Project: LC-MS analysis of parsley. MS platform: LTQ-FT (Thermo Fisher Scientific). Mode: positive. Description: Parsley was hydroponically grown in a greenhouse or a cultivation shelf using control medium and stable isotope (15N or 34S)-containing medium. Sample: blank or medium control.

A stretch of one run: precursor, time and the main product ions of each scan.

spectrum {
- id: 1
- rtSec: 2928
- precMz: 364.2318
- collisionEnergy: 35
107.046 = 8
114.936 = 61
119.009 = 13
122.948 = 73
138.870 = 13
143.018 = 10
151.089 = 9
169.079 = 88
181.167 = 8
195.150 = 18
196.015 = 6
200.912 = 13
210.984 = 7
215.197 = 11
223.222 = 12
239.243 = 8
240.927 = 9
243.229 = 7
246.775 = 6
251.107 = 100
260.985 = 14
277.714 = 19
291.860 = 23
300.982 = 12
303.890 = 9
318.340 = 44
319.188 = 7
320.179 = 8
323.028 = 29
327.921 = 22
328.900 = 6
333.149 = 12
336.321 = 8
346.152 = 97
347.060 = 73
353.150 = 7
}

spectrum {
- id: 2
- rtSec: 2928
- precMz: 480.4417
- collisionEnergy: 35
142.856 = 11
153.185 = 17
165.140 = 4
191.142 = 4
193.795 = 18
195.022 = 14
209.912 = 7
218.975 = 7
311.267 = 17
332.153 = 5
358.942 = 7
380.126 = 5
390.247 = 9
390.987 = 5
399.149 = 5
409.903 = 4
416.881 = 26
423.226 = 5
424.070 = 4
438.404 = 9
439.990 = 12
444.880 = 17
452.534 = 8
459.092 = 22
461.133 = 8
462.215 = 100
463.187 = 40
}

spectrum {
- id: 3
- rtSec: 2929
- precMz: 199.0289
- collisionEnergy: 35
66.903 = 13
68.934 = 58
70.998 = 16
72.023 = 23
73.989 = 8
78.933 = 14
80.933 = 45
81.897 = 8
82.967 = 100
83.927 = 9
85.030 = 12
86.002 = 22
93.001 = 45
94.990 = 64
95.940 = 13
97.019 = 91
98.058 = 8
99.951 = 32
107.011 = 52
108.017 = 10
109.069 = 17
111.106 = 57
114.035 = 37
120.979 = 52
122.133 = 9
123.006 = 8
123.952 = 8
125.051 = 16
128.112 = 24
135.169 = 14
138.884 = 30
156.111 = 15
157.974 = 86
163.056 = 31
180.135 = 15
181.138 = 48
}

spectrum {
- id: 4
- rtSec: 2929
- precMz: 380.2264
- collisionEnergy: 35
122.839 = 4
157.004 = 9
209.081 = 13
215.198 = 4
227.039 = 7
236.139 = 4
240.951 = 8
264.275 = 3
280.820 = 10
283.207 = 9
283.887 = 13
285.293 = 5
302.748 = 4
309.232 = 12
317.089 = 19
319.125 = 8
321.976 = 9
323.134 = 12
323.735 = 14
325.171 = 5
334.275 = 4
334.973 = 48
335.951 = 36
338.873 = 50
344.166 = 12
352.270 = 26
356.973 = 6
359.320 = 10
362.255 = 100
363.087 = 24
}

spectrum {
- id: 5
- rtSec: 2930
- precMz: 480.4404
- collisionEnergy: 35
145.158 = 55
178.961 = 10
203.068 = 31
266.946 = 22
268.179 = 11
293.195 = 25
335.135 = 10
338.078 = 23
351.006 = 22
373.340 = 17
375.312 = 10
377.091 = 29
387.889 = 9
392.444 = 20
393.341 = 18
418.218 = 29
419.125 = 48
419.911 = 20
421.155 = 14
423.244 = 69
433.888 = 62
439.201 = 19
457.197 = 12
462.367 = 100
463.518 = 97
}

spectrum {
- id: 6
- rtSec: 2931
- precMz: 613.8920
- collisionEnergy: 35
356.087 = 39
397.356 = 71
542.492 = 16
568.104 = 71
595.780 = 100
597.508 = 16
}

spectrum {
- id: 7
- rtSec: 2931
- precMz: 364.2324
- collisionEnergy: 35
108.928 = 10
114.976 = 22
123.017 = 21
124.849 = 6
144.942 = 7
169.118 = 12
172.804 = 10
178.997 = 10
183.060 = 2
193.157 = 5
223.254 = 3
227.041 = 5
233.187 = 9
240.972 = 2
251.241 = 24
253.145 = 6
261.974 = 11
277.146 = 3
282.878 = 3
288.272 = 2
301.011 = 100
301.983 = 3
303.143 = 3
304.263 = 2
308.235 = 5
315.157 = 3
318.312 = 10
319.164 = 4
321.176 = 5
328.399 = 14
329.021 = 2
338.895 = 3
346.054 = 49
347.040 = 33
}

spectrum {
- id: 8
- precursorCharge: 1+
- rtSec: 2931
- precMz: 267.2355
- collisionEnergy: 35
80.926 = 6
83.044 = 4
95.039 = 20
109.106 = 7
111.040 = 4
123.011 = 13
137.161 = 8
138.920 = 4
151.050 = 11
152.812 = 4
161.101 = 3
162.808 = 9
169.068 = 18
173.023 = 6
179.019 = 20
183.089 = 5
185.234 = 5
189.245 = 6
191.119 = 9
193.092 = 9
194.963 = 3
197.223 = 3
207.114 = 13
209.057 = 44
211.079 = 18
221.016 = 3
223.211 = 4
225.103 = 19
225.932 = 6
231.171 = 20
234.963 = 37
238.906 = 7
249.067 = 100
249.994 = 33
251.069 = 30
252.119 = 7
}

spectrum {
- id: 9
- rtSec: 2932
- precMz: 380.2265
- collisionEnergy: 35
111.083 = 12
124.852 = 9
133.895 = 11
138.885 = 4
166.870 = 6
184.878 = 5
192.929 = 6
221.216 = 6
225.972 = 3
232.988 = 9
234.758 = 3
295.808 = 3
298.072 = 8
298.680 = 3
300.284 = 10
313.268 = 4
317.070 = 15
321.133 = 6
322.320 = 5
335.081 = 21
337.001 = 6
338.996 = 43
344.269 = 12
345.031 = 7
362.131 = 100
363.176 = 28
371.228 = 16
}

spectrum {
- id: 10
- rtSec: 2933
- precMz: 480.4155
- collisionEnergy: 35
136.885 = 14
167.025 = 10
191.166 = 14
258.163 = 50
260.222 = 33
267.129 = 42
271.193 = 10
278.090 = 14
306.038 = 22
341.335 = 17
349.420 = 12
355.089 = 16
358.694 = 17
379.237 = 11
390.094 = 9
393.245 = 25
399.126 = 22
425.221 = 10
427.281 = 8
434.408 = 24
437.350 = 8
438.774 = 60
445.526 = 51
462.203 = 100
463.566 = 18
}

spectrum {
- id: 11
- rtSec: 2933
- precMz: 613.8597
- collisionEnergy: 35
269.210 = 55
329.065 = 100
358.258 = 50
484.173 = 48
490.124 = 36
495.589 = 35
506.481 = 17
511.369 = 29
529.169 = 47
539.702 = 32
541.213 = 46
552.478 = 24
555.639 = 20
561.746 = 24
568.036 = 25
577.437 = 57
595.079 = 33
598.204 = 32
}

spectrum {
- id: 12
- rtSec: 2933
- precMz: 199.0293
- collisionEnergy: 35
69.008 = 45
69.957 = 7
70.892 = 12
72.052 = 19
73.968 = 6
78.879 = 24
80.973 = 59
82.959 = 100
83.919 = 6
84.913 = 11
86.027 = 22
93.008 = 50
94.989 = 53
96.094 = 13
97.027 = 95
98.041 = 7
100.001 = 42
107.031 = 51
108.995 = 13
111.059 = 49
112.019 = 6
114.084 = 32
115.129 = 6
120.975 = 42
122.051 = 11
123.114 = 10
124.093 = 6
125.031 = 26
128.132 = 35
135.115 = 10
139.011 = 28
156.101 = 10
158.040 = 71
163.146 = 26
180.227 = 13
181.115 = 47
}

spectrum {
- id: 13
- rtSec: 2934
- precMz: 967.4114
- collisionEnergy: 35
266.985 = 80
897.827 = 100
}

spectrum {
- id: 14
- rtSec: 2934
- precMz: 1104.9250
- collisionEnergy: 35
1047.001 = 100
1058.788 = 31
}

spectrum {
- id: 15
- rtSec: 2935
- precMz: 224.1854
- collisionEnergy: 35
182.833 = 97
200.903 = 5
206.045 = 9
207.074 = 100
208.021 = 16
}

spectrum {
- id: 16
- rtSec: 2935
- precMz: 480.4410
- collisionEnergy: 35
148.943 = 31
164.911 = 13
168.892 = 13
177.123 = 22
181.206 = 10
199.132 = 55
222.916 = 11
276.057 = 9
285.017 = 10
312.769 = 10
320.789 = 14
358.661 = 13
367.353 = 16
368.001 = 17
381.121 = 12
393.077 = 12
416.078 = 20
420.157 = 21
421.268 = 10
422.686 = 16
423.407 = 12
426.958 = 10
429.138 = 13
435.197 = 39
437.050 = 12
440.920 = 25
442.105 = 30
444.495 = 23
447.327 = 15
462.098 = 100
463.125 = 74
}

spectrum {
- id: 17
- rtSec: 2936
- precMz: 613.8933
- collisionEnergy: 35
292.129 = 27
355.134 = 27
358.083 = 85
499.067 = 40
523.394 = 27
567.812 = 100
568.430 = 54
569.863 = 24
574.770 = 80
575.944 = 54
591.144 = 81
595.877 = 86
}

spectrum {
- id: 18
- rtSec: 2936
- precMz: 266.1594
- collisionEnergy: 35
92.964 = 4
96.888 = 9
100.882 = 2
110.917 = 7
131.021 = 3
146.074 = 4
149.808 = 2
153.156 = 4
167.973 = 3
192.239 = 2
192.955 = 9
194.159 = 5
207.089 = 9
210.129 = 2
212.229 = 4
220.187 = 4
220.849 = 3
224.801 = 6
231.023 = 7
238.242 = 3
243.084 = 10
245.033 = 6
249.145 = 100
251.054 = 29
}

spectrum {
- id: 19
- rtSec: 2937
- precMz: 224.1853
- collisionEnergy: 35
177.980 = 4
182.921 = 67
200.984 = 4
206.087 = 6
207.070 = 100
208.080 = 14
}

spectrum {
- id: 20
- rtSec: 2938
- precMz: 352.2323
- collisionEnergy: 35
110.850 = 7
112.938 = 7
115.053 = 4
116.920 = 4
123.015 = 16
124.949 = 8
131.105 = 20
137.035 = 17
138.948 = 5
141.140 = 3
152.894 = 3
155.160 = 9
160.959 = 2
165.110 = 3
168.210 = 3
172.804 = 5
178.794 = 8
202.005 = 4
230.766 = 5
245.086 = 6
254.965 = 17
270.294 = 3
277.965 = 5
288.840 = 42
291.780 = 5
296.000 = 5
307.301 = 5
308.802 = 5
311.025 = 6
316.286 = 5
317.105 = 11
323.201 = 7
328.684 = 3
334.128 = 100
335.170 = 12
337.379 = 9
}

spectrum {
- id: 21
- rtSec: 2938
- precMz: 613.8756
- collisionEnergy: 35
267.232 = 15
371.346 = 30
410.026 = 32
512.974 = 13
551.040 = 25
567.102 = 14
567.897 = 11
575.999 = 86
577.168 = 25
585.712 = 12
595.502 = 100
}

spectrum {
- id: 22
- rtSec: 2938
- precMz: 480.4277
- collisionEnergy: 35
195.073 = 56
267.258 = 23
280.913 = 9
284.217 = 14
328.237 = 56
342.939 = 17
350.046 = 25
379.361 = 41
381.372 = 32
384.128 = 40
393.238 = 28
394.965 = 56
399.342 = 15
421.284 = 62
444.170 = 64
444.896 = 25
462.093 = 100
463.061 = 27
464.261 = 20
}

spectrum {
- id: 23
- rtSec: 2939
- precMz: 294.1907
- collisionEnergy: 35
99.042 = 2
101.025 = 3
123.023 = 4
140.983 = 3
172.885 = 4
192.212 = 2
220.114 = 2
230.767 = 5
236.114 = 4
245.034 = 3
249.162 = 100
252.964 = 9
258.129 = 2
259.014 = 3
273.794 = 2
276.293 = 29
277.187 = 8
}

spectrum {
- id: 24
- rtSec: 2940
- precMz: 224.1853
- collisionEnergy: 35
182.904 = 68
200.820 = 5
206.968 = 100
208.075 = 14
}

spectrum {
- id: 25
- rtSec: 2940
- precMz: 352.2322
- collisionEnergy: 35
108.955 = 3
112.943 = 18
115.036 = 3
120.926 = 3
122.996 = 38
125.161 = 5
131.055 = 16
138.943 = 4
141.025 = 7
148.924 = 11
157.030 = 5
176.867 = 8
180.861 = 5
210.810 = 3
245.891 = 6
255.052 = 3
262.015 = 4
265.030 = 4
289.200 = 23
292.284 = 7
294.708 = 4
299.058 = 4
303.094 = 3
305.996 = 14
307.237 = 5
308.290 = 2
310.982 = 10
315.837 = 3
320.918 = 5
323.242 = 3
325.127 = 7
334.278 = 100
335.316 = 16
337.284 = 4
}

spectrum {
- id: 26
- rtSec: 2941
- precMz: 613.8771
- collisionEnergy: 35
181.102 = 16
195.191 = 29
330.218 = 39
358.025 = 31
481.507 = 26
485.652 = 40
536.417 = 16
539.237 = 31
549.867 = 46
559.203 = 39
570.963 = 24
575.079 = 16
596.062 = 100
}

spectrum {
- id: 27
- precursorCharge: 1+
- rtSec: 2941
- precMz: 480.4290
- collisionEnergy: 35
148.877 = 7
150.933 = 4
164.912 = 7
167.147 = 14
225.206 = 7
240.165 = 9
251.289 = 9
293.997 = 5
296.931 = 7
326.955 = 12
349.259 = 6
360.311 = 40
362.773 = 7
391.148 = 25
403.376 = 5
412.882 = 17
416.963 = 10
434.509 = 35
435.137 = 30
436.870 = 8
439.162 = 34
444.089 = 22
447.379 = 12
456.374 = 11
461.654 = 43
462.500 = 100
463.471 = 29
}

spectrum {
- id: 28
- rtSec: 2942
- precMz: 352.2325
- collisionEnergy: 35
108.943 = 7
110.033 = 7
110.957 = 9
112.930 = 10
114.949 = 8
122.141 = 3
123.051 = 29
131.005 = 10
137.036 = 4
143.105 = 3
151.191 = 3
158.865 = 13
169.201 = 3
171.083 = 2
179.070 = 8
213.946 = 5
219.007 = 3
222.250 = 11
267.959 = 3
278.196 = 24
280.097 = 3
289.132 = 36
292.954 = 7
294.158 = 3
295.157 = 3
297.787 = 3
302.967 = 2
306.078 = 7
315.953 = 4
323.856 = 5
325.785 = 8
334.232 = 100
334.982 = 21
337.124 = 6
343.747 = 16
349.349 = 10
}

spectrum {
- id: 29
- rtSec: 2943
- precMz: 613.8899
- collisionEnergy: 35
269.084 = 35
281.841 = 74
357.169 = 66
373.442 = 39
418.938 = 48
466.361 = 48
485.858 = 19
511.452 = 22
518.279 = 39
554.177 = 38
560.367 = 26
578.466 = 71
594.924 = 100
596.774 = 38
604.502 = 83
}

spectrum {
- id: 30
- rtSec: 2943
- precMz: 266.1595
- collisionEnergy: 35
78.904 = 3
92.923 = 4
97.042 = 9
100.047 = 9
109.146 = 3
121.123 = 4
122.902 = 5
134.950 = 4
138.915 = 4
146.843 = 3
155.142 = 3
157.195 = 3
183.154 = 5
191.784 = 5
203.148 = 3
207.127 = 9
220.136 = 14
221.119 = 3
224.917 = 10
229.252 = 5
230.255 = 7
230.936 = 5
247.247 = 7
249.149 = 100
249.899 = 4
251.027 = 13
}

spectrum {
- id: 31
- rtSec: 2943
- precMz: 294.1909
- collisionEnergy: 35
101.007 = 2
114.988 = 5
172.971 = 5
230.782 = 14
236.145 = 5
249.066 = 100
252.995 = 6
258.257 = 2
259.138 = 5
275.946 = 26
276.901 = 26
}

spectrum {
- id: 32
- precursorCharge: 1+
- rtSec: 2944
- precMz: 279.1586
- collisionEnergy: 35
80.889 = 2
95.004 = 3
131.093 = 2
149.062 = 33
167.051 = 14
177.099 = 2
192.887 = 5
200.844 = 2
204.975 = 100
221.189 = 7
232.940 = 4
235.185 = 2
243.229 = 3
261.141 = 20
}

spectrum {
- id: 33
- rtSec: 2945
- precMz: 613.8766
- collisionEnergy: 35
227.128 = 23
317.312 = 9
348.273 = 14
382.232 = 100
399.379 = 19
484.738 = 33
511.177 = 55
521.150 = 26
554.634 = 17
567.945 = 56
585.189 = 26
595.185 = 19
}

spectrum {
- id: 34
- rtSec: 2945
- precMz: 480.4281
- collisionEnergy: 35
158.841 = 7
211.136 = 3
223.206 = 30
242.841 = 5
267.262 = 22
269.106 = 12
278.792 = 7
283.096 = 5
283.806 = 9
296.308 = 11
299.935 = 6
341.073 = 8
344.142 = 5
367.674 = 7
393.155 = 8
409.026 = 12
427.379 = 15
431.375 = 11
434.154 = 33
436.134 = 14
444.169 = 12
444.995 = 5
452.652 = 17
462.344 = 100
}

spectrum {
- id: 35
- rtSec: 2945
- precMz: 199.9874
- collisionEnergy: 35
69.999 = 2
80.988 = 2
82.928 = 2
83.951 = 3
97.989 = 2
121.985 = 3
158.946 = 100
181.072 = 3
182.129 = 5
183.162 = 3
}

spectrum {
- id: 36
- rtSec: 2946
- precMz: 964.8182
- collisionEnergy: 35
719.078 = 19
871.487 = 24
929.492 = 31
947.079 = 100
}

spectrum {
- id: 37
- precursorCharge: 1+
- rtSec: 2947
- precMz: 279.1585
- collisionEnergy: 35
149.023 = 22
167.028 = 3
193.203 = 2
204.764 = 100
209.204 = 3
219.218 = 3
237.142 = 2
243.051 = 4
261.168 = 12
}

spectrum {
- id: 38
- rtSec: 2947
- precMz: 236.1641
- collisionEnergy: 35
151.009 = 8
166.031 = 100
221.061 = 4
}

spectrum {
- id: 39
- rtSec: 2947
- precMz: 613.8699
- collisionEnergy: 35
270.086 = 21
399.731 = 30
440.817 = 14
453.737 = 29
498.950 = 43
558.976 = 20
567.562 = 73
577.449 = 100
595.425 = 48
596.058 = 18
600.336 = 24
605.177 = 26
}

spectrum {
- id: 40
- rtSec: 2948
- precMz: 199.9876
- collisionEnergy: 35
83.906 = 2
97.008 = 2
97.963 = 3
158.905 = 100
176.816 = 2
181.148 = 2
182.102 = 6
}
